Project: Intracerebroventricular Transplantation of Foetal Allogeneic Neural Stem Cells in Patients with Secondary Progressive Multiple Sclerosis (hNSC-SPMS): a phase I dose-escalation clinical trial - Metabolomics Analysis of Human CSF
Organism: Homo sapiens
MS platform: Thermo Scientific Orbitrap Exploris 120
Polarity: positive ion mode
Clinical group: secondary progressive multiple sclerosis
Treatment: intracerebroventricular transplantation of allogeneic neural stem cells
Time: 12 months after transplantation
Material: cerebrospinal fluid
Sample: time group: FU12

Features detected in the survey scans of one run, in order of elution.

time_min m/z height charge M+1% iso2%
2.40 417.3452 6.5e5 1 26 -
2.40 124.0871 2.6e5 - - -
2.40 465.2801 2.4e5 1 20 -
2.40 465.0133 1.5e5 1 29 -
2.40 838.8388 8.2e4 - - -
2.40 136.0482 4.6e4 - - -
2.40 669.2428 4.4e4 - - -
2.40 167.0554 6.7e5 1 5 9
2.40 298.0819 5.8e5 1 10 11
2.40 135.0030 4.8e5 - - -
2.40 294.9390 4.7e5 1 6 -
2.40 406.1386 4.3e5 1 24 18
2.40 149.0449 4.3e5 - - -
2.40 498.9015 4.2e5 1 9 -
2.40 415.0873 4.1e5 1 12 -
2.40 443.0312 4.0e5 1 28 15
2.40 190.0713 3.1e5 - - -
2.40 270.9777 2.8e5 - - -
2.40 566.8890 2.4e5 1 11 -
2.40 741.1959 2.3e5 1 61 52
2.40 433.0757 2.1e5 1 36 -
2.40 427.0678 1.8e5 1 20 -
2.40 396.0701 1.2e5 - - -
2.40 469.0524 1.2e5 - - -
2.40 80.9479 1.1e5 - - -
2.40 547.0696 9.9e4 - - -
2.40 780.5522 7.4e4 1 51 -
2.40 375.0950 7.0e4 - - -
2.40 834.5989 6.6e4 1 54 -
2.40 150.0444 6.2e4 - - -
2.40 683.0437 6.0e4 - - -
2.40 474.9402 5.9e4 - - -
2.40 242.5324 5.7e4 - - -
2.40 132.9873 5.6e4 - - -
2.40 338.1089 5.5e4 - - -
2.40 406.9527 4.8e4 - - -
2.40 120.9874 4.5e4 - - -
2.40 600.9885 4.3e4 - - -
2.40 268.9621 4.3e4 - - -
2.41 634.8765 1.4e5 - - -
2.41 608.8773 1.1e5 - - -
2.41 313.2349 6.8e4 - - -
2.41 168.0550 6.3e4 - - -
2.41 393.1054 5.8e4 - - -
2.41 434.1695 5.5e4 - - -
2.41 322.2718 4.3e4 - - -
2.41 373.2949 4.6e5 1 24 -
2.41 390.3215 4.0e5 1 17 -
2.41 463.2644 3.8e5 - - -
2.41 667.2264 6.5e4 - - -
2.41 735.2141 4.8e4 - - -
2.41 282.2790 4.8e4 - - -
2.42 113.0711 5.0e5 - - -
2.42 383.2041 4.8e5 1 20 -
2.42 124.0871 3.4e5 - - -
2.42 83.0605 2.5e5 - - -
2.42 367.2456 1.2e5 - - -
2.42 776.2324 1.0e5 - - -
2.42 630.1923 9.3e4 - - -
2.42 361.2223 8.5e4 - - -
2.42 593.1581 6.8e4 1 48 -
2.42 125.0711 4.1e4 - - -
2.42 239.0950 5.1e5 - - -
2.42 555.0794 3.8e5 1 37 18
2.42 221.0844 2.8e5 - - -
2.42 509.0740 1.9e5 1 25 -
2.42 790.2484 1.7e5 1 70 57
2.42 778.2308 6.2e4 - - -
2.43 80.0495 2.5e5 - - -
2.43 547.0592 1.9e5 1 40 -
2.43 558.1349 3.4e5 - - -
2.43 631.0779 3.3e5 1 37 -
2.43 632.1538 2.3e5 - - -
2.43 560.1315 1.9e5 - - -
2.43 539.1290 6.5e5 - - -
2.43 521.1184 4.7e5 1 32 -
2.43 556.1557 3.2e5 - - -
2.43 67.0416 1.4e5 - - -
2.43 846.1144 7.6e4 - - -
2.43 785.1462 7.6e4 - - -
2.43 145.9793 6.7e4 - - -
2.44 765.1280 1.4e5 - - -
2.45 739.1062 3.3e5 1 65 54
2.45 731.2272 1.7e5 - - -
2.45 322.0778 5.0e5 - - -
2.45 359.0285 4.4e5 - - -
2.45 308.0257 3.7e5 - - -
2.45 298.0866 3.0e5 - - -
2.45 370.0566 2.1e5 - - -
2.45 374.0979 2.0e5 - - -
2.45 557.1563 1.8e5 - - -
2.45 717.2295 1.8e5 - - -
2.45 695.1423 1.7e5 - - -
2.45 449.1141 1.5e5 - - -
2.45 677.1233 1.2e5 - - -
2.45 727.2113 1.2e5 - - -
2.45 207.0325 1.1e5 - - -
2.45 301.0586 1.1e5 - - -
2.45 249.0585 1.1e5 - - -
2.46 315.0931 6.7e5 - - -
2.46 843.1438 4.9e5 1 69 60
2.46 691.1377 4.3e5 - - -
2.46 447.0997 3.2e5 1 34 -
2.46 671.1528 2.2e5 - - -
2.46 373.0805 2.0e5 - - -
2.46 264.0902 1.6e5 - - -
2.46 73.0465 1.3e5 - - -
2.46 797.1385 1.2e5 - - -
2.46 261.1308 1.2e5 - - -
2.46 170.0964 1.1e5 - - -
2.46 845.1144 9.2e4 - - -
2.46 401.2875 6.5e5 - - -
2.46 326.3782 5.0e5 - - -
2.46 692.1449 4.8e5 1 61 -
2.46 281.0517 2.7e5 - - -
2.46 341.0181 1.5e5 - - -
2.46 727.1402 1.3e5 - - -
2.46 176.9173 7.6e4 - - -
2.47 357.2613 6.2e5 - - -
2.47 316.0926 1.9e5 - - -
2.47 313.2350 4.2e5 - - -
2.47 463.2645 3.8e5 - - -
2.47 599.2400 2.2e5 - - -
2.47 716.2289 1.7e5 - - -
2.47 655.1421 1.1e5 - - -
2.47 382.0444 3.1e5 - - -
2.48 779.1545 2.4e5 - - -
2.48 726.1416 2.0e5 - - -
2.48 79.0291 1.4e5 - - -
2.48 75.0998 1.1e5 - - -
2.48 911.1320 9.2e4 - - -
2.48 103.9555 2.3e5 - - -
2.49 174.1277 1.6e5 - - -
2.49 226.1591 6.4e5 - - -
2.49 412.0930 4.4e5 - - -
2.49 569.2514 2.9e5 - - -
2.49 371.1830 1.6e5 - - -
2.49 845.1134 1.5e5 1 76 -
2.49 110.5218 1.2e5 - - -
2.49 337.0751 8.9e4 - - -
2.49 769.1156 8.8e4 - - -
2.49 327.2508 8.5e4 - - -
2.49 88.1122 7.8e4 - - -
2.49 332.3313 7.5e4 - - -
2.49 788.6161 7.2e4 - - -
2.50 109.0226 8.2e4 - - -
2.50 269.2092 6.1e4 - - -
2.50 124.0871 6.7e5 - - -
2.50 87.0918 4.4e5 - - -
2.50 101.0711 1.9e5 - - -
2.50 427.2666 1.2e5 1 25 -
2.50 95.0605 1.1e5 - - -
2.50 158.0964 1.1e5 - - -
2.50 791.2491 1.0e5 1 66 38
2.50 790.2487 1.0e5 - - -
2.50 390.1118 8.3e4 - - -
2.50 101.1075 7.7e4 - - -
2.50 100.0759 7.4e4 - - -
2.50 82.0526 5.3e4 - - -
2.50 495.2545 5.0e4 - - -
2.51 69.0447 1.7e5 - - -
2.51 283.2243 1.5e5 - - -
2.51 304.8943 6.2e4 - - -
2.51 767.1356 5.0e4 1 44 -
2.51 728.1391 4.5e4 - - -
2.51 319.2244 4.2e4 - - -
2.51 842.1562 4.2e4 - - -
2.51 109.5218 4.1e4 - - -
2.51 635.8803 5.6e4 - - -
2.52 80.0495 6.3e5 - - -
2.52 98.5122 4.5e5 - - -
2.52 413.0905 2.7e5 - - -
2.52 795.2040 1.7e5 1 68 58
2.52 145.9792 1.0e5 - - -
2.52 683.4344 7.2e4 - - -
2.52 100.1123 6.4e4 - - -
2.52 854.2294 5.6e4 - - -
2.52 406.9526 5.0e4 - - -
2.52 610.9152 3.9e4 - - -
2.52 103.9555 3.0e5 - - -
2.52 399.2718 6.7e4 - - -
2.52 490.8696 4.8e4 - - -
2.52 798.2031 4.6e4 - - -
2.52 112.1122 4.0e4 - - -
2.52 712.1290 1.4e5 1 69 29
2.52 501.1077 7.8e4 - - -
2.52 639.4086 5.1e4 - - -
2.52 913.1978 4.9e4 1 70 -
2.53 593.1581 1.4e5 1 48 39
2.53 355.2455 1.1e5 - - -
2.53 110.5218 8.5e4 - - -
2.53 630.1923 7.7e4 1 47 -
2.53 474.9401 5.7e4 - - -
2.53 422.8821 5.2e4 - - -
2.53 242.9255 5.0e4 - - -
2.53 633.1506 5.6e5 - - -
2.53 635.1477 1.8e5 1 46 -
2.53 449.0787 1.7e5 1 45 24
2.53 105.9537 1.7e5 - - -
2.53 471.0606 1.4e5 1 35 -
2.53 561.1288 1.0e5 - - -
2.53 595.3820 8.7e4 1 29 -
2.53 906.8264 8.4e4 - - -
2.53 624.8477 6.9e4 - - -
2.53 590.4267 5.0e4 - - -
2.53 701.1380 4.9e4 - - -
2.53 229.1410 4.7e4 - - -
2.53 564.1078 4.6e4 - - -
2.53 432.9183 4.6e4 - - -
2.53 284.9102 4.5e4 - - -
2.53 542.9278 4.2e4 - - -
2.54 781.1882 3.2e5 1 66 51
2.54 551.3558 1.0e5 1 44 -
2.54 546.4005 7.6e4 - - -
2.54 499.9048 7.4e4 - - -
2.54 744.8523 6.9e4 - - -
2.54 403.2327 5.7e5 - - -
2.54 163.0978 1.5e5 - - -
2.54 556.8603 8.5e4 - - -
2.54 329.1595 7.8e4 - - -
2.55 561.1110 6.8e5 1 36 25
2.55 507.3294 2.7e5 1 31 -
2.55 628.1952 1.9e5 1 50 -
2.55 651.1250 1.3e5 1 48 57
2.55 621.0778 1.1e5 1 54 -
2.55 218.9197 9.9e4 - - -
2.55 853.2312 6.7e4 - - -
2.55 917.1530 6.3e4 1 74 61
2.55 861.1833 6.3e4 1 39 -
2.55 912.1975 5.9e4 - - -
2.55 556.1555 5.6e4 - - -
2.55 591.4084 4.7e4 - - -
2.55 841.1556 4.3e4 - - -
2.55 502.3742 4.2e4 - - -
2.55 121.9663 6.4e5 - - -
2.55 303.2530 4.3e5 1 16 -
2.55 623.0573 4.3e5 1 46 30
2.55 618.1017 4.3e5 - - -
2.55 123.9645 4.1e5 - - -
2.55 285.2425 3.7e5 1 22 -
2.55 463.3032 3.0e5 1 28 -
2.55 691.0446 2.4e5 1 50 31
2.55 933.2038 1.4e5 1 59 37
2.55 713.0264 1.4e5 - - -
2.55 695.4133 1.3e5 - - -
2.55 776.2326 1.1e5 1 68 -
2.55 399.2142 8.9e4 - - -
2.55 547.3822 6.6e4 - - -
2.55 926.2481 6.5e4 1 81 61
2.55 396.2803 6.3e4 - - -
2.55 458.3477 4.0e4 - - -
2.56 103.9556 3.3e5 - - -
2.56 419.2769 3.0e5 1 26 -
2.56 712.1290 1.6e5 - - -
2.56 783.1668 1.2e5 1 64 53
2.56 375.2506 2.8e5 1 21 -
2.56 431.0681 1.9e5 1 29 24
2.56 493.0427 1.2e5 - - -
2.56 503.3558 7.8e4 - - -
2.56 373.2951 5.2e4 - - -
2.56 113.0711 6.1e5 - - -
2.56 363.2507 1.6e5 1 27 -
2.56 539.0482 1.5e5 - - -
2.56 637.1092 1.4e5 1 50 -
2.56 693.1175 1.1e5 1 57 -
2.56 688.1622 9.9e4 1 65 44
2.56 554.1762 9.6e4 - - -
2.56 523.1828 5.7e4 - - -
2.56 567.8924 5.4e4 - - -
2.57 124.0871 6.5e5 - - -
2.57 87.0918 3.6e5 - - -
2.57 101.0712 2.2e5 - - -
2.57 123.0793 2.1e5 - - -
2.57 165.1135 6.5e4 - - -
2.57 459.3294 1.5e5 - - -
2.58 415.3032 2.6e5 - - -
2.58 443.2400 1.8e5 - - -
2.58 168.0550 6.5e5 - - -
2.58 543.0721 6.0e5 - - -
2.58 73.0465 3.5e5 - - -
2.58 300.0611 3.5e5 - - -
2.58 150.0445 3.1e5 - - -
2.58 621.0884 2.2e5 - - -
2.58 264.0903 2.2e5 - - -
2.58 249.0584 1.9e5 - - -
2.58 225.0428 1.7e5 - - -
2.58 713.1258 1.7e5 - - -
2.58 301.0762 1.2e5 - - -
2.58 676.8644 9.8e4 - - -
2.58 243.0711 9.8e4 - - -
2.58 364.9305 8.2e4 - - -
2.59 484.1507 4.6e5 - - -
2.59 713.1071 4.5e5 1 51 -
2.59 597.1269 3.2e5 - - -
2.59 282.0509 3.2e5 - - -
2.59 177.0397 3.1e5 - - -
2.59 301.0586 2.6e5 - - -
2.59 174.0401 2.4e5 - - -
2.59 469.0836 2.4e5 - - -
2.59 191.0709 2.4e5 - - -
2.59 838.8388 2.3e5 - - -
2.59 517.0503 1.9e5 - - -
2.59 147.0643 1.7e5 - - -
2.59 323.0772 1.7e5 - - -
2.59 519.1387 1.7e5 - - -
2.59 283.0483 1.6e5 - - -
2.59 207.0327 1.4e5 - - -
2.59 505.1520 1.4e5 - - -
2.59 147.0662 1.3e5 - - -
2.59 711.0575 1.2e5 - - -
2.59 780.5520 9.5e4 - - -
2.59 327.2507 6.2e5 - - -
2.59 702.8640 4.1e5 - - -
2.59 80.0369 2.6e5 - - -
2.59 328.2540 2.6e5 - - -
2.59 338.1091 1.8e5 - - -
2.59 207.0294 1.4e5 - - -
2.59 382.0446 1.1e5 - - -
2.59 324.0748 9.8e4 - - -
2.59 291.1931 8.8e4 - - -
2.60 770.8515 2.8e5 - - -
2.60 403.2327 7.4e5 1 21 -
2.60 303.2530 5.6e5 - - -
2.60 632.1538 2.7e5 - - -
2.60 140.0682 2.4e5 - - -
2.60 69.0446 1.4e5 - - -
2.61 285.2425 3.3e5 - - -
2.61 437.1938 2.7e5 1 13 -
2.61 705.2115 1.6e5 - - -
2.61 325.2351 1.4e5 - - -
2.61 693.4768 1.3e5 - - -
2.61 367.2456 3.9e4 - - -
2.61 852.2308 5.1e5 1 81 68
2.61 561.1109 5.1e5 1 32 26
2.61 425.3237 1.3e5 - - -
2.61 783.1870 1.1e5 1 48 -
2.61 873.1601 1.0e5 - - -
2.61 75.0998 8.9e4 - - -
2.61 624.8476 8.1e4 - - -
2.61 828.8097 4.6e4 - - -
2.61 649.3419 4.6e4 - - -
2.61 467.1022 4.0e4 - - -
2.61 270.2792 6.1e5 - - -
2.61 446.2850 2.5e5 2 47 -
2.61 443.8073 1.2e5 - - -
2.61 874.1607 1.0e5 - - -
2.61 513.1077 5.7e4 - - -
2.61 777.2335 5.5e4 - - -
2.61 431.0682 5.3e4 - - -
2.61 110.5219 5.0e4 - - -
2.61 880.8267 4.3e4 - - -
2.61 109.0226 4.0e4 - - -
2.62 123.9645 4.5e5 - - -
2.62 545.0797 4.3e5 1 41 23
2.62 644.4949 1.1e5 - - -
2.62 311.2193 1.0e5 - - -
2.62 540.1240 1.0e5 - - -
2.62 311.1264 8.2e4 - - -
2.62 727.1436 5.4e4 1 62 -
2.62 112.1123 4.9e4 - - -
2.62 103.9555 3.9e5 - - -
2.62 679.4186 3.0e5 1 44 -
2.62 424.2721 2.1e5 2 38 -
2.62 170.0964 1.0e5 - - -
2.62 523.0978 6.2e4 - - -
2.62 724.1444 5.3e4 - - -
2.62 199.1693 5.2e4 - - -
2.62 421.7943 4.9e4 - - -
2.63 355.0699 6.9e5 1 24 -
2.63 711.1281 5.2e5 1 60 44
2.63 613.1479 4.0e5 1 54 -
2.63 103.9554 3.3e5 - - -
2.63 657.1119 2.4e5 1 37 -
2.63 373.0806 2.2e5 - - -
2.63 105.9537 1.9e5 - - -
2.63 447.1006 1.5e5 1 23 -
2.63 556.1555 1.2e5 - - -
2.63 521.1184 1.1e5 1 40 29
2.63 572.1508 1.0e5 1 36 -
2.63 154.9902 9.3e4 - - -
2.63 653.1021 7.0e4 - - -
2.63 629.0984 6.4e4 1 56 -
2.63 232.1697 5.3e4 - - -
2.63 113.9639 4.8e4 - - -
2.63 390.1116 4.0e4 - - -
2.63 649.4503 2.2e5 - - -
2.63 600.4685 1.8e5 1 33 -
2.63 706.1728 1.1e5 - - -
2.63 781.5292 8.5e4 - - -
2.63 112.0181 7.0e4 - - -
2.63 776.2328 5.6e4 - - -
2.63 645.0936 5.6e4 1 59 -
2.63 645.4982 4.7e4 - - -
2.63 523.1825 4.0e4 - - -
2.64 723.1434 1.0e5 - - -
2.64 783.1671 4.1e5 1 70 53
2.64 605.4241 4.0e5 1 32 -
2.64 423.3083 2.1e5 1 24 -
2.64 632.1539 1.2e5 - - -
2.64 737.5029 1.1e5 - - -
